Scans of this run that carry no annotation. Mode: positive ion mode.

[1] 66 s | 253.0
- top (above 50% of base peak): 198.9 216.9 234.9
- high (15-50%): 90.8 100.1 105.0 153.0 155.9 176.9 180.1 180.9 185.9 199.9 203.9 230.1 230.9 236.0 253.0

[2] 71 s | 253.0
- top (above 50% of base peak): 198.9 234.9
- high (15-50%): 168.9 180.9 216.9 236.9 253.0
- mid (4-15%): 54.2 121.4 175.0 179.2 193.0 198.9 199.9 208.9 212.9 232.9 253.0

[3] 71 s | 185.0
- top (above 50% of base peak): 89.0 134.0 143.0
- high (15-50%): 51.4 98.0 100.0 107.0 116.0 121.0 125.0 125.5 128.4 135.0 139.0 146.0 152.8 155.5 158.0

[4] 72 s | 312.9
- top (above 50% of base peak): 258.9 276.9 294.9 312.9
- high (15-50%): 72.7 185.9 189.2 227.9 254.9 259.0 259.9 266.9 277.2 278.9 286.5 290.3 296.9 296.9

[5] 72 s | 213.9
- top (above 50% of base peak): 89.0 116.0 125.0 134.0 134.9
- high (15-50%): 98.0 108.9 111.2 116.9 135.0 137.9 138.0 143.0 158.4 166.3 171.0 173.0 199.1

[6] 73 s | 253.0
- top (above 50% of base peak): 235.0
- high (15-50%): 178.9 180.9 198.9 200.9 216.9 235.9 253.0
- mid (4-15%): 98.7 148.2 151.9 171.0 173.0 183.4 207.0 211.4 215.9 221.9

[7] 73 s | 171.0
- top (above 50% of base peak): 116.9
- high (15-50%): 84.3 89.0 89.9 99.0 107.0 109.6 116.0 125.0 127.2 131.9 134.0 134.5 134.9 135.4 135.9 157.0 164.0

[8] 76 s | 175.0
- top (above 50% of base peak): 98.0 157.0 175.0
- high (15-50%): 83.7 103.5 120.9 121.9 134.9 137.9 139.9 141.0 146.9 153.0 155.0 158.1 159.0 172.0 175.0

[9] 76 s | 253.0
- top (above 50% of base peak): 198.9 234.9 253.0
- high (15-50%): 90.3 109.2 137.0 175.0 185.9 192.9 208.9 216.9 218.9
- mid (4-15%): 127.9 139.0 168.9 196.1 199.9 201.9

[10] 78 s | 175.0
- top (above 50% of base peak): 138.9 157.0 175.0
- high (15-50%): 107.5 116.5 116.9 117.0 120.0 130.0 134.0 134.6 136.9 141.0 144.0 145.1 159.0 164.0 172.0

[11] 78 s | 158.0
- top (above 50% of base peak): 49.4 107.0 107.5 107.5 116.0 125.0 134.0 134.9 135.0 143.0 156.5
- high (15-50%): 89.0 98.0 116.9 117.0 120.9 134.5 140.8

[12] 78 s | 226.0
- top (above 50% of base peak): 139.0 175.0
- high (15-50%): 78.7 105.0 105.0 120.9 120.9 133.1 142.1 150.9 167.0 168.9 185.0 194.9 196.9 198.1 208.9 216.9

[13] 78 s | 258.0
- top (above 50% of base peak): 182.9 189.0 194.2 198.9 200.9 216.9 250.9
- high (15-50%): 160.9 176.0 180.9 191.9 196.9 198.9 200.9 201.9 215.0 217.0 235.9

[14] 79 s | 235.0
- top (above 50% of base peak): 168.9 198.9 235.0
- high (15-50%): 121.0 153.0 160.9 162.9 180.9 182.9 185.9 199.9 200.9 206.6 208.9 216.9 218.0 231.9 233.0

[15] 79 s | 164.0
- top (above 50% of base peak): 116.0 125.0 134.0
- high (15-50%): 88.9 89.5 98.0 107.5 116.9 133.9 134.9 135.0 135.5 136.9 137.9 143.0 143.0 147.0 159.0

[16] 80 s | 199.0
- top (above 50% of base peak): 157.0 175.0
- high (15-50%): 69.4 99.0 103.0 103.1 121.0 123.0 133.0 139.0 140.0 141.0 159.0 177.0
- mid (4-15%): 107.4 107.5 134.9 152.9

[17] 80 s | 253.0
- top (above 50% of base peak): 216.9 235.0 253.0
- high (15-50%): 123.9 146.9 153.0 156.6 165.4 175.0 180.9 183.9 193.9 198.9 200.9 200.9 205.9 236.0 236.9

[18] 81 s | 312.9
- top (above 50% of base peak): 294.9
- high (15-50%): 92.1 174.9 197.9 203.8 242.9 243.9 250.9 256.9 258.9 271.9 276.9 278.9 287.9 295.0 295.9 296.9 299.9

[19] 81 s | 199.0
- top (above 50% of base peak): 116.9 139.0 153.0 157.0 158.0 159.0 175.0
- high (15-50%): 67.0 71.6 84.2 99.0 121.0 135.9 149.0 162.0 176.0 178.9 194.9

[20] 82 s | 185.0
- top (above 50% of base peak): 98.0 116.0 125.0 134.0 143.0
- high (15-50%): 89.0 98.0 99.0 108.0 111.0 114.0 118.9 121.0 125.5 136.9 144.0 146.0 171.0

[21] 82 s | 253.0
- top (above 50% of base peak): 198.9 235.0
- high (15-50%): 66.7 121.0 155.1 156.9 163.9 168.9 180.9 186.9 199.9 200.9 206.9 216.9 230.9 234.0 236.9 253.0

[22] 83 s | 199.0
- top (above 50% of base peak): 121.0 157.0 175.0
- high (15-50%): 54.9 56.7 68.6 115.0 122.8 122.9 123.0 126.4 138.9 139.9 149.4 158.0 177.0 182.0 195.0

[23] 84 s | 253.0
- top (above 50% of base peak): 198.9 235.0
- high (15-50%): 149.9 173.5 194.9 199.3 199.9 200.9 201.9 216.9 233.4 244.5 250.4
- mid (4-15%): 130.9 155.0 175.0 178.9 204.9

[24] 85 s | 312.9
- top (above 50% of base peak): 276.9 294.9
- high (15-50%): 100.4 135.1 179.0 186.9 194.9 196.9 209.9 226.9 232.9 253.3 258.9 260.9 269.4 283.9 290.9 296.9

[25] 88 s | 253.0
- top (above 50% of base peak): 198.9 216.9 234.9
- high (15-50%): 87.8 109.7 154.8 155.0 163.9 172.8 173.0 180.9 191.9 199.2 199.9 208.4 208.9 236.9 252.9

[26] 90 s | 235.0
- top (above 50% of base peak): 235.0
- high (15-50%): 100.9 116.9 120.5 134.9 139.0 146.9 156.9 168.9 173.9 180.9 182.9 186.9 187.0 198.9 208.9 216.9 233.0

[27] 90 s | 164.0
- top (above 50% of base peak): 134.0
- high (15-50%): 99.5 107.0 109.1 116.9 118.9 121.0 124.5 125.5 127.0 134.5 135.0 143.0 143.5 145.5 153.0 163.9

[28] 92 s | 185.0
- top (above 50% of base peak): 125.0 134.0
- high (15-50%): 89.0 98.0 107.0 109.3 116.0 116.9 117.0 123.0 125.9 138.9 143.0 143.5 144.0 158.0 176.0 182.9

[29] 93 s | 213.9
- top (above 50% of base peak): 134.0
- high (15-50%): 66.0 98.0 107.5 108.0 113.6 116.0 118.0 120.9 120.9 134.5 135.0 139.0 143.0 144.0 145.9 176.9 193.9

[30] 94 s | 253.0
- top (above 50% of base peak): 216.9 234.9 236.9
- high (15-50%): 60.4 78.1 102.4 141.0 150.9 177.9 187.1 194.9 198.9 199.9 212.9 221.9 230.9 236.0 253.0

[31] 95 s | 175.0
- top (above 50% of base peak): 139.0 157.0
- high (15-50%): 77.3 88.3 95.3 100.4 110.6 120.0 120.9 140.0 140.9 141.0 143.0 145.9 153.0 159.0 165.0 175.0

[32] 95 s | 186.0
- top (above 50% of base peak): 116.0 134.0 143.0
- high (15-50%): 89.0 98.0 99.0 107.0 108.0 109.0 121.0 125.0 127.5 134.5 139.0 145.9 146.5 173.0 177.0

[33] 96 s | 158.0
- top (above 50% of base peak): 107.0 125.0 134.0
- high (15-50%): 45.4 70.5 98.0 99.5 107.5 116.0 116.9 117.5 125.5 134.5 134.9 140.0 143.0 149.0 153.0

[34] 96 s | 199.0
- top (above 50% of base peak): 139.0 157.0 175.0
- high (15-50%): 113.5 114.0 116.0 116.9 117.0 123.0 132.0 135.5 141.0 159.0 162.9 167.6 171.0 176.0 177.0

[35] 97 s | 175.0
- top (above 50% of base peak): 139.0 157.0 175.0
- high (15-50%): 60.4 64.5 80.0 112.0 116.9 121.0 122.9 134.0 134.9 136.9 140.0 143.0 158.0 159.0 167.0

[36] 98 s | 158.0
- top (above 50% of base peak): 134.0 153.0
- high (15-50%): 95.7 98.0 102.0 107.0 107.5 116.0 116.9 120.0 120.9 123.1 125.0 125.5 134.9 137.0 143.0 143.5

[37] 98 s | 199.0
- top (above 50% of base peak): 120.9 157.0 159.0 175.0
- high (15-50%): 60.6 60.6 100.9 105.3 105.9 121.9 122.9 134.9 136.0 139.0 158.0 166.4 177.0 185.9

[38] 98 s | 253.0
- top (above 50% of base peak): 198.9 216.9 234.9 253.0
- high (15-50%): 71.7 101.0 122.9 146.0 162.5 168.9 173.5 180.9 201.9 218.0 218.9 236.0 248.9 252.9

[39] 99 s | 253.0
- top (above 50% of base peak): 198.9 235.0
- high (15-50%): 53.2 105.0 139.0 146.0 150.9 155.0 173.0 180.9 182.9 184.8 185.9 200.9 204.9 216.9 236.9 253.0

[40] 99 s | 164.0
- top (above 50% of base peak): 116.0
- high (15-50%): 88.9 97.0 107.0 109.8 116.9 121.5 125.0 125.0 128.9 134.0 134.9 137.0 137.2 138.0 139.0 143.2 155.0

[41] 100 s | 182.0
- top (above 50% of base peak): 121.0 134.0
- high (15-50%): 52.3 100.0 105.0 107.0 116.0 119.0 125.0 127.9 134.3 134.9 140.1 143.0 143.5 155.0 160.9 173.0

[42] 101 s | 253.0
- top (above 50% of base peak): 198.9 216.9 235.0
- high (15-50%): 52.6 87.7 108.6 120.9 125.8 127.9 163.9 180.9 181.0 208.9 217.9 220.9 236.0 236.9 252.9

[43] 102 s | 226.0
- top (above 50% of base peak): 89.6 118.0 120.9 123.0
- high (15-50%): 116.9 139.0 139.0 147.0 152.1 157.0 166.9 168.2 174.9 175.0 176.0 177.0 185.0
- mid (4-15%): 171.0

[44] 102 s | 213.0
- top (above 50% of base peak): 134.0 169.0
- high (15-50%): 76.7 97.8 98.0 98.5 107.0 108.0 116.0 126.9 128.4 131.6 132.4 143.0 155.0 164.0 173.0 175.0

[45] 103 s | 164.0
- top (above 50% of base peak): 134.0
- high (15-50%): 89.0 99.0 104.9 107.0 115.9 116.0 116.5 120.9 125.0 134.0 134.9 139.0 143.5 144.0
- mid (4-15%): 127.9 135.0 164.0

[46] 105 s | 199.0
- top (above 50% of base peak): 138.9 157.0 175.0
- high (15-50%): 62.5 64.2 111.5 112.9 116.9 116.9 121.0 123.0 135.4 141.0 159.0 160.0 163.0 175.1 177.0

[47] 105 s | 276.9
- top (above 50% of base peak): 235.0
- high (15-50%): 73.7 101.0 116.9 136.9 143.8 157.0 157.9 169.9 180.9 183.9 197.5 198.9 212.7 212.9 213.9 218.9 233.9

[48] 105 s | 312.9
- top (above 50% of base peak): 276.9 294.9
- high (15-50%): 87.4 146.0 161.9 185.1 193.8 226.9 227.9 230.9 242.9 246.9 260.9 269.9 278.9 293.0 312.9 312.9

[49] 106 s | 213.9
- top (above 50% of base peak): 116.0 125.0 134.0
- high (15-50%): 71.6 94.3 128.9 135.0 142.9 143.0 144.0 155.0 155.5 160.9 164.0 165.4 171.0 180.0 186.9

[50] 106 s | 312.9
- top (above 50% of base peak): 276.9 294.9
- high (15-50%): 96.4 142.1 225.9 227.1 241.9 250.9 258.9 258.9 260.9 261.4 278.9 286.9 290.9 295.5 296.9 312.9

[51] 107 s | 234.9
- top (above 50% of base peak): 198.9 216.9 234.9
- high (15-50%): 64.7 91.2 107.0 116.9 166.9 169.4 173.9 177.9 178.9 194.0 194.9 200.9 208.9 210.0 213.9

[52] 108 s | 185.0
- top (above 50% of base peak): 98.0 116.0 125.0 134.0
- high (15-50%): 75.6 78.6 89.0 118.9 121.0 126.0 136.9 139.0 143.0 153.0 155.0 157.0 171.0 173.0

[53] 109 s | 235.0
- top (above 50% of base peak): 180.9 198.9 216.9 235.0
- high (15-50%): 59.6 116.0 116.9 121.0 122.9 128.2 140.9 149.9 168.9 168.9 173.9 196.2 218.9 218.9

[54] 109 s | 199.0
- top (above 50% of base peak): 121.0 139.0 157.0
- high (15-50%): 45.1 53.9 54.8 73.1 91.6 107.6 108.9 117.0 122.9 140.0 141.0 159.0 167.0 175.0 176.0

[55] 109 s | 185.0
- top (above 50% of base peak): 107.0 125.0 134.0 143.0 155.0 175.0 175.0
- high (15-50%): 46.5 98.0 108.0 120.9 121.0 121.5 122.9 144.0 149.0 154.0 164.5

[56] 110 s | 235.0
- top (above 50% of base peak): 198.9 235.0
- high (15-50%): 50.6 96.9 108.4 116.9 160.0 168.9 180.9 183.9 196.9 199.9 200.9 201.4 208.9 215.0 218.9 231.9

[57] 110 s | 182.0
- top (above 50% of base peak): 134.0
- high (15-50%): 89.0 98.0 98.0 107.0 116.0 116.9 118.9 125.0 133.0 134.5 134.9 136.9 143.0 143.5 151.0 164.0 175.0

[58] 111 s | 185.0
- top (above 50% of base peak): 125.0 134.0 143.0
- high (15-50%): 68.8 73.0 76.7 89.0 98.0 98.5 99.0 107.0 112.0 115.8 116.0 134.9 139.0 139.0 171.0

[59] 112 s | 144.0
- top (above 50% of base peak): 77.0 98.0 107.0 108.0 116.9 120.9 125.0 128.5 134.0 134.5 134.9 135.9
- high (15-50%): 98.0
- mid (4-15%): 83.0

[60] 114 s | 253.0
- top (above 50% of base peak): 198.9 216.9 235.0
- high (15-50%): 67.4 155.5 171.0 180.9 182.0 190.1 203.9 218.9 235.0 235.9 236.9 238.9 249.4 252.9
- mid (4-15%): 197.9

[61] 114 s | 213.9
- top (above 50% of base peak): 98.0 134.0 143.0
- high (15-50%): 89.0 107.0 116.0 125.0 126.0 126.5 127.0 135.0 162.9 164.0 164.5 170.9 173.0 177.0 185.0

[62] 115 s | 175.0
- top (above 50% of base peak): 175.0
- high (15-50%): 116.0 125.0 137.2 139.0 141.0 143.0 157.0 158.0 164.5 173.0
- mid (4-15%): 47.3 54.9 99.9 108.0 122.9 136.0 157.0

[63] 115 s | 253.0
- top (above 50% of base peak): 198.9 216.9 234.9
- high (15-50%): 111.0 127.0 139.0 141.0 172.2 176.9 180.9 182.9 189.3 199.4 201.9 208.9 219.9 235.9 252.9

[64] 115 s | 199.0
- top (above 50% of base peak): 122.9 139.0 141.0 177.0
- high (15-50%): 50.9 51.5 79.5 121.0 122.0 129.0 131.5 134.9 139.9 156.5 157.0 171.0 175.0 176.0

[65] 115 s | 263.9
- top (above 50% of base peak): 217.0 239.0 244.9
- high (15-50%): 104.0 116.9 192.8 198.9 199.6 200.9 203.9 206.9 207.9 209.9 219.0 228.9 234.9 246.9 248.9

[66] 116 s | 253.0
- top (above 50% of base peak): 198.9 235.0
- high (15-50%): 69.2 88.3 106.2 107.0 164.0 165.8 165.9 170.9 180.9 193.9 199.9 200.9 201.0 216.9 235.0 237.0

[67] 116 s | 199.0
- top (above 50% of base peak): 139.0 157.0 175.0
- high (15-50%): 49.8 90.3 91.1 110.6 116.9 121.0 137.0 140.0 141.0 141.0 152.9 157.0 158.0 168.9 177.0

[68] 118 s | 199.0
- top (above 50% of base peak): 121.0 141.0 157.0 175.0 176.0
- high (15-50%): 101.0 102.2 114.0 115.3 116.0 122.9 130.0 139.0 139.9 141.8 158.0 159.0 164.5

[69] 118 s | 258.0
- top (above 50% of base peak): 74.7 200.9 234.9
- high (15-50%): 137.1 165.9 169.9 178.0 196.9 197.0 198.9 201.9 202.9 207.0 216.9 218.9 223.9 235.9 236.0

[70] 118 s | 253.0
- top (above 50% of base peak): 198.9 234.9
- high (15-50%): 63.1 64.8 74.8 87.4 118.7 166.9 171.0 181.9 187.9 199.9 201.4 208.9 216.9 217.0 235.9 253.0

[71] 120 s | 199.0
- top (above 50% of base peak): 139.0 157.0
- high (15-50%): 53.1 74.8 119.0 120.9 121.0 121.9 130.0 136.9 139.9 153.9 155.0 159.0 175.0 177.0 178.9 183.9

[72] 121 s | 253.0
- top (above 50% of base peak): 216.9 235.0
- high (15-50%): 56.9 91.8 173.0 173.9 180.9 181.4 194.4 198.9 200.9 217.9 218.9 221.9 235.4 236.9
- mid (4-15%): 79.3 208.9

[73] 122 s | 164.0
- top (above 50% of base peak): 89.0 89.5 107.0 125.0 134.5 134.9 143.0 144.5 155.9
- high (15-50%): 90.5 90.9 98.0 104.0 116.0 127.0 134.0 136.9
- mid (4-15%): 134.0

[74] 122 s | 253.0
- top (above 50% of base peak): 198.9 216.9 235.0
- high (15-50%): 156.0 180.9 208.9 211.4 233.3 235.9 236.0 253.0
- mid (4-15%): 125.1 139.0 178.9 182.9 193.9 194.9 238.9

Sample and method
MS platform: maXis
Run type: blank
Study: ICBG Stuffs Upload
